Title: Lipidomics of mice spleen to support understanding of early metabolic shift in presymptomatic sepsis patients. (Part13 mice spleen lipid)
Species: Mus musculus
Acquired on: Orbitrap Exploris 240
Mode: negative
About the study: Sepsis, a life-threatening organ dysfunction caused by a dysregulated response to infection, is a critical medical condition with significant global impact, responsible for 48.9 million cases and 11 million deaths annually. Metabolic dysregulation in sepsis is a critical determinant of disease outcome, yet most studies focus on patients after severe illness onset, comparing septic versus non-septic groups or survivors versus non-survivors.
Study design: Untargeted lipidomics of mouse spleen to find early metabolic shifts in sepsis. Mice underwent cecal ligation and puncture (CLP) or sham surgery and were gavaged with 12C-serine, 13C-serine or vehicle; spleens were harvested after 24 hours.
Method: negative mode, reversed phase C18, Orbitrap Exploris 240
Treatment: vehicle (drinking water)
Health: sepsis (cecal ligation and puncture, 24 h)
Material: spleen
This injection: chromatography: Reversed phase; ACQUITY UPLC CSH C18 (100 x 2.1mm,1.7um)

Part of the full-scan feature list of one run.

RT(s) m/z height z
853 1265.140 2.6e5 -
853 949.164 2.5e5 1
853 201.071 2.4e5 -
853 330.588 2.3e5 -
853 609.557 2.3e5 -
853 1329.195 2.2e5 -
853 1473.124 2.1e5 1
853 1063.653 2.1e5 -
853 330.838 1.9e5 -
853 1206.068 1.7e5 1
853 1418.236 1.6e5 -
854 927.677 1.1e6 1
854 445.084 6.7e5 -
854 1129.263 6.3e5 1
854 1337.271 5.8e5 -
854 995.666 3.6e5 1
854 462.116 3.3e5 -
854 729.177 3.1e5 1
854 1376.241 2.5e5 1
854 1447.209 2.3e5 -
854 758.606 1.8e5 -
854 1433.317 1.7e5 1
854 818.158 1.5e5 -
854 1420.245 6.1e5 1
854 1463.203 3.2e5 1
854 1174.290 1.7e5 -
854 817.158 1.7e5 -
855 1410.216 8.2e5 1
855 1243.246 2.7e5 -
855 917.649 1.5e5 -
856 893.155 8.1e5 1
856 249.978 4.9e5 -
856 1427.106 2.1e5 -
856 1212.259 1.7e5 -
856 1365.208 5.4e5 -
856 235.926 4.1e5 -
856 685.543 3.9e5 1
856 1444.247 2.6e5 1
856 1314.197 2.0e5 -
856 1325.202 1.8e5 -
856 256.955 1.5e5 -
856 299.002 1.5e5 -
857 1361.209 6.9e5 -
857 1430.119 3.5e5 -
857 1326.198 2.8e5 -
857 1163.164 2.7e5 -
858 938.684 3.1e5 1
858 1146.203 2.7e5 1
858 805.104 2.2e5 1
858 1276.214 4.8e5 1
858 1328.199 3.0e5 -
858 803.105 2.6e5 -
858 1484.141 2.1e5 1
858 1185.327 2.1e5 1
858 1481.144 1.9e5 1
859 1257.287 1.1e6 1
859 1268.184 8.0e5 1
859 1258.150 3.3e5 1
859 1256.148 2.3e5 1
859 1288.242 1.5e5 -
861 1307.275 2.2e5 1
862 914.687 1.7e5 1
863 1421.175 7.0e5 1
863 771.479 4.6e5 1
863 781.507 4.5e5 1
863 1344.161 4.3e5 -
863 791.536 3.7e5 1
863 1413.149 2.7e5 -
863 1483.143 2.5e5 -
863 1385.272 2.3e5 1
863 762.576 1.7e5 1
864 705.597 7.6e5 1
864 806.595 3.2e5 1
864 1330.211 2.6e5 1
864 1357.280 1.9e5 1
864 1281.279 1.8e5 1
864 1384.279 1.6e5 -
864 219.845 1.5e5 -
864 646.614 1.5e5 -
864 1345.161 6.0e5 1
864 1371.161 5.0e5 1
864 734.591 2.9e5 1
864 1455.257 1.6e5 1
865 846.659 1.2e6 1
865 924.675 1.1e6 1
865 656.575 7.1e5 1
865 873.677 4.0e5 1
865 1343.161 3.0e5 -
865 992.662 2.8e5 1
866 1225.225 3.7e5 1
866 1306.220 1.8e5 -
866 1302.247 5.7e5 1
866 1301.245 4.2e5 -
866 1089.126 2.6e5 1
866 1490.229 2.6e5 1
866 1223.226 2.6e5 1
866 850.630 1.9e5 -
866 1427.118 1.7e5 -
867 1476.208 1.0e6 -
867 1478.205 8.4e5 -
867 1192.237 8.1e5 1
867 242.943 6.8e5 -
867 743.139 6.2e5 -
867 1253.215 6.0e5 1
867 1268.230 3.7e5 1
867 876.146 3.5e5 1
867 1240.143 2.3e5 -
867 1443.232 2.3e5 -
867 1120.207 1.9e5 -
867 1164.166 1.7e5 -
867 387.097 1.3e6 1
867 965.194 1.1e6 1
867 1101.271 1.1e6 1
867 1100.273 1.0e6 -
867 1422.341 8.9e5 1
867 1368.152 8.7e5 1
867 1099.272 8.3e5 -
867 1396.573 5.3e5 -
867 378.918 4.9e5 -
867 1398.570 4.1e5 -
867 875.143 3.7e5 -
867 803.197 3.2e5 1
867 1264.140 3.2e5 1
867 1359.186 3.2e5 -
867 877.215 3.0e5 1
867 1026.254 3.0e5 1
867 299.044 3.0e5 -
867 1494.254 3.0e5 1
867 1148.092 2.9e5 -
867 1431.119 2.8e5 -
867 203.074 2.4e5 -
867 953.232 2.0e5 -
867 804.107 1.7e5 -
867 1029.252 1.6e5 -
867 952.237 1.6e5 -
867 1482.196 1.5e5 -
868 1233.257 1.1e6 1
868 1458.204 8.7e5 1
868 203.087 6.9e5 -
868 1341.263 6.1e5 1
868 1421.346 5.8e5 -
868 1367.149 5.5e5 -
868 1173.289 4.9e5 1
868 298.047 4.3e5 -
868 1408.324 3.8e5 1
868 1395.122 3.4e5 -
868 1025.251 2.6e5 -
868 1299.221 2.0e5 -
868 349.342 1.6e5 -
868 1083.150 1.5e5 1
868 349.093 1.5e5 -
869 288.936 2.4e5 -
869 1010.133 1.5e5 -
869 1485.234 7.4e5 1
869 1474.208 5.6e5 1
869 1484.234 4.7e5 -
869 1009.131 1.5e5 -
870 1477.206 9.4e5 -
870 1479.203 6.0e5 1
872 1306.209 2.0e5 -
873 1361.209 7.3e5 1
873 1284.195 7.2e5 1
873 1384.110 2.9e5 1
873 1382.110 2.1e5 1
873 1374.079 1.4e5 1
873 1283.194 5.4e5 -
873 219.845 1.5e5 -
874 711.625 2.2e5 1
875 694.635 1.1e6 1
875 1313.211 4.4e5 1
875 684.607 3.7e5 1
875 1340.197 4.5e5 1
875 1116.212 2.6e5 -
875 1028.160 2.4e5 1
876 1342.192 8.9e5 1
876 1331.307 7.7e5 1
876 1332.173 4.0e5 1
876 1350.233 3.8e5 1
876 1346.192 2.9e5 -
876 1330.171 2.8e5 1
876 1118.210 2.1e5 -
876 1261.344 1.7e5 1
877 1382.301 2.0e5 1
877 1098.202 9.4e5 1
877 1097.201 8.2e5 -
877 1025.161 4.2e5 -
877 1223.228 3.4e5 1
877 748.402 2.4e5 1
878 1225.226 5.1e5 1
878 1301.244 4.7e5 1
881 680.619 9.0e5 1
881 310.931 4.5e5 -
881 1495.360 3.3e5 1
881 299.044 2.4e5 -
881 240.059 8.0e5 1
881 241.057 7.6e5 -
881 1457.204 5.6e5 -
881 203.087 5.1e5 -
881 387.097 4.9e5 1
881 298.047 3.9e5 -
881 1249.306 3.4e5 -
881 1470.611 3.2e5 2
881 1099.273 3.1e5 1
881 446.906 2.8e5 -
881 1482.344 2.7e5 1
881 670.591 2.7e5 1
881 951.233 2.6e5 -
881 582.880 2.5e5 -
881 1247.304 2.5e5 1
881 877.214 2.3e5 1
881 1471.562 2.2e5 -
881 203.074 2.1e5 -
881 576.864 2.0e5 -
881 729.178 2.0e5 -
881 1382.214 1.8e5 -
881 1473.121 1.7e5 -
881 1239.145 1.7e5 -
881 1147.095 1.7e5 -
881 1282.100 1.5e5 -
882 1173.289 8.5e5 1
882 1312.200 4.7e5 -
882 1237.146 3.9e5 -
882 952.234 2.8e5 1
882 1235.149 2.7e5 -
882 514.893 2.6e5 -
882 226.966 2.0e5 -
882 520.910 1.7e5 -
882 1025.254 1.5e5 1
882 368.889 1.5e5 -
883 743.139 1.3e6 1
883 890.684 1.5e5 -
884 1451.261 2.1e5 1
884 1379.229 1.5e5 -
885 1374.248 1.9e5 1
885 1287.282 1.8e5 1
885 1298.172 1.6e5 1
886 1499.157 2.5e5 -
886 1314.210 1.9e5 -
886 1427.118 1.6e5 -
886 221.025 2.1e5 -
886 1434.213 2.1e5 1
887 1462.208 3.6e5 -
887 713.575 3.2e5 1
887 784.403 1.7e5 1
887 219.845 1.6e5 -
888 1173.289 3.5e5 1
889 1301.245 4.8e5 -
889 567.088 1.6e5 1
890 1302.245 6.5e5 1
890 1225.226 5.3e5 1
890 1223.226 3.8e5 1
890 1306.226 1.8e5 -
890 1246.232 1.5e5 -
890 1416.223 6.6e5 1
890 1405.326 4.6e5 1
890 1414.228 4.2e5 1
890 1313.211 3.0e5 -
890 875.145 2.9e5 -
890 1406.195 2.8e5 1
890 877.144 2.5e5 1
890 1424.250 2.4e5 1
891 1098.202 1.1e6 1
891 1097.201 1.0e6 -
891 876.146 2.7e5 -
891 1334.364 1.7e5 1
891 1405.203 1.7e5 -
892 1368.149 4.7e5 -
892 1088.127 3.9e5 1
892 803.105 2.7e5 1
892 1179.176 2.5e5 1
892 1457.311 1.9e5 1
892 1255.221 1.6e5 1
892 1442.190 5.0e5 1
892 1440.193 4.7e5 -
892 1026.162 4.3e5 1
892 1372.149 2.1e5 -
893 1488.287 2.5e5 1
893 1026.252 2.0e5 1
893 299.044 1.9e5 -
894 297.047 1.3e6 -
894 225.025 9.4e5 -
894 240.058 3.4e5 -
894 241.056 3.1e5 -
894 298.047 2.6e5 -
894 951.233 2.3e5 1
894 1025.250 1.8e5 -
894 362.941 1.7e5 -
894 1487.292 1.6e5 -
894 1337.268 1.3e6 1
894 1441.191 5.8e5 -
894 1491.284 1.8e5 1
895 684.606 6.1e5 1
896 1439.193 3.8e5 -
896 711.625 2.9e5 1
897 1375.246 2.1e5 -
898 1451.262 1.9e5 1
898 1455.259 1.6e5 1
898 1301.244 3.0e5 -
898 1241.277 1.9e5 1
898 1223.228 1.8e5 -
898 1165.260 1.6e5 1
898 1305.241 1.5e5 1
899 461.116 2.7e5 1
899 1224.228 2.7e5 1
900 1380.227 1.8e5 1
900 1372.197 1.7e5 -
900 219.845 1.4e5 -
904 743.139 7.5e5 1
904 965.195 1.7e5 1
905 313.078 1.3e6 1
905 224.027 9.8e5 1
905 297.047 8.2e5 -
905 225.025 7.0e5 -
905 1277.301 3.1e5 1
905 240.059 2.5e5 -
905 1490.288 2.5e5 -
905 1025.252 2.2e5 1
905 241.057 1.7e5 -
905 298.047 1.7e5 -
905 1321.330 1.7e5 1
910 1471.961 5.1e5 1
910 1443.932 1.8e5 1
911 1421.949 6.2e5 1
911 261.892 1.5e5 -
912 219.845 1.9e5 -
912 1428.320 1.8e5 -
912 221.842 1.5e5 -
914 1469.947 6.4e5 1
914 1429.319 2.0e5 1
916 239.060 1.3e6 -
916 313.078 8.2e5 1
916 224.027 6.6e5 1
916 297.047 5.1e5 -
916 225.025 4.8e5 -
916 1026.163 2.5e5 1
916 1025.162 2.4e5 -
916 240.059 1.8e5 -
916 241.056 1.4e5 -
916 1101.270 1.4e5 1
917 1473.980 5.4e5 1
923 219.845 1.4e5 -
925 1423.964 3.8e5 1
926 239.060 8.5e5 -
926 313.078 5.3e5 1
926 224.027 3.8e5 1
926 297.047 3.4e5 -
926 225.025 3.1e5 -
927 1471.962 4.8e5 1
929 1475.996 7.4e5 1
932 219.845 1.4e5 -
935 224.027 2.0e5 -
935 297.047 2.0e5 -
935 225.025 1.7e5 -
939 1425.980 1.9e5 1
940 1451.996 8.5e5 1
940 1473.978 2.5e5 1
941 219.845 1.5e5 -
942 1478.011 4.6e5 1
944 223.028 1.1e6 -
953 1454.011 2.3e5 1
1012 491.359 1.6e5 1
1145 261.892 1.8e5 -
1226 394.891 1.8e5 -
1235 333.938 2.3e5 -
1238 265.951 2.0e5 -
1250 401.925 1.7e5 -
1258 374.906 2.5e5 -
1258 238.932 3.4e5 -
1258 469.913 1.6e5 -
1259 306.919 4.2e5 -
1259 442.894 2.6e5 -
1259 367.906 2.5e5 -
1260 435.894 1.5e5 1
1260 510.881 3.4e5 -
1260 578.869 2.8e5 -
1260 646.856 2.7e5 1
1260 714.843 2.3e5 -
1260 782.830 1.8e5 -
1260 215.869 1.6e5 -
1260 537.901 1.6e5 -
1260 605.888 1.6e5 -
1261 362.941 1.3e6 1
1261 235.926 7.7e5 1
1261 371.901 4.1e5 -
1261 430.928 3.7e5 1
1261 860.847 3.6e5 -
1261 702.877 3.4e5 1
1261 439.888 3.0e5 -
1261 876.821 2.6e5 1
1261 343.994 2.4e5 1
1261 928.835 2.3e5 -
1261 838.852 2.3e5 -
1261 711.837 2.2e5 -
1261 507.876 2.0e5 -
1261 770.865 2.0e5 1
1261 643.850 1.9e5 -
1261 990.804 1.7e5 -
1261 798.808 1.6e5 -
1261 996.820 1.6e5 -
1261 730.820 1.5e5 -
